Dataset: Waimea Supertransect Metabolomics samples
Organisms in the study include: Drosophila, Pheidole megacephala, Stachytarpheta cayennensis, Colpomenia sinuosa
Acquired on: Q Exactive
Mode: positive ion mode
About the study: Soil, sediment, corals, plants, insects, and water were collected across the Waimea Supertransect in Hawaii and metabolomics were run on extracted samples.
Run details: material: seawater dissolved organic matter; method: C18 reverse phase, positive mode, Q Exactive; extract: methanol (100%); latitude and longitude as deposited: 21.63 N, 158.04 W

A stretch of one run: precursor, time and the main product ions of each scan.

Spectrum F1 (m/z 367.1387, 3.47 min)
173.0961	55
215.1069	75
229.0859	57
229.1221	66
243.1014	58
275.1279	56
285.1492	59
289.1080	71
303.1234	78
321.1341	60
331.1553	65
335.1203	57
349.1294	100
349.1668	59

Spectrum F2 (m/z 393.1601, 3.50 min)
109.0653	21
161.0966	22
227.1066	25
241.0864	21
241.1225	23
269.1187	28
287.1290	27
311.1287	22
315.1251	30
329.1399	28
357.1344	25
375.1084	22
375.1474	42
393.1552	100

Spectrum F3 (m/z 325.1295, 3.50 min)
159.0807	51
173.0964	60
187.1120	49
191.1070	52
201.0912	61
205.0859	65
219.0651	55
219.1017	71
229.0860	49
247.0963	99
261.1129	59
307.1185	84
307.1543	52
325.1277	100

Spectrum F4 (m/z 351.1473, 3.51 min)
164.0706	26
185.0963	22
213.0912	25
227.1064	28
231.1010	23
241.1214	25
245.1160	29
273.1133	33
287.1289	36
305.1399	28
315.1233	26
319.1247	28
333.1349	42
351.1441	100

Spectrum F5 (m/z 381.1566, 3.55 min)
109.0653	30
159.0813	30
173.0959	29
187.1117	28
215.1068	29
229.1227	35
243.1018	34
257.1172	34
271.1320	28
303.1237	42
317.1391	36
345.1333	35
363.1439	48
381.1536	100

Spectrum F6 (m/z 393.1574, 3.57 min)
95.0499	22
109.0653	24
161.0965	23
173.0965	23
227.1069	32
269.1172	29
287.1295	23
315.0875	25
329.1399	26
347.1509	23
357.1377	25
357.1707	22
375.1458	41
393.1550	100

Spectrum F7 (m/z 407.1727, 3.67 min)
135.0810	27
241.1234	31
283.1336	30
297.1489	31
325.1441	31
329.1030	31
329.1398	38
343.1549	44
371.1490	33
371.1873	29
375.1501	37
389.1231	28
389.1631	59
407.1772	100

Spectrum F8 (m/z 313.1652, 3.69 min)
109.0655	10
119.0859	13
161.0965	11
165.0916	10
175.0759	15
189.0914	14
193.0862	13
207.1017	12
217.1219	10
221.0811	15
235.0970	19
263.0921	13
295.1184	11
313.1628	100

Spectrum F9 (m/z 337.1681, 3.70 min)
189.0909	47
191.0704	75
203.1070	48
213.1281	44
217.0865	58
231.1017	62
231.1378	43
259.0975	67
259.1336	67
277.1090	47
291.1234	51
319.1190	53
319.1554	68
337.1651	100

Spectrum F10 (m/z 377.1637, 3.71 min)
211.1124	19
239.1073	23
253.1219	21
271.0983	20
271.1340	26
299.1294	21
313.1444	24
317.1096	28
331.1564	24
341.1391	24
341.1765	18
345.1055	22
359.1501	43
377.1600	100

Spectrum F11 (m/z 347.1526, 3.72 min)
137.0602	25
227.1059	24
241.1230	27
255.1381	23
269.1190	23
283.1343	23
287.0959	19
287.1301	22
301.1452	26
311.1291	20
329.1032	27
329.1397	36
329.1762	24
347.1497	100

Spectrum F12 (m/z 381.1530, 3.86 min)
187.1122	38
201.0915	42
203.1065	34
215.1068	41
229.0864	37
229.1227	43
243.1021	50
257.1169	45
285.1130	43
303.1232	58
317.1396	42
349.1301	44
363.1436	39
381.1529	100
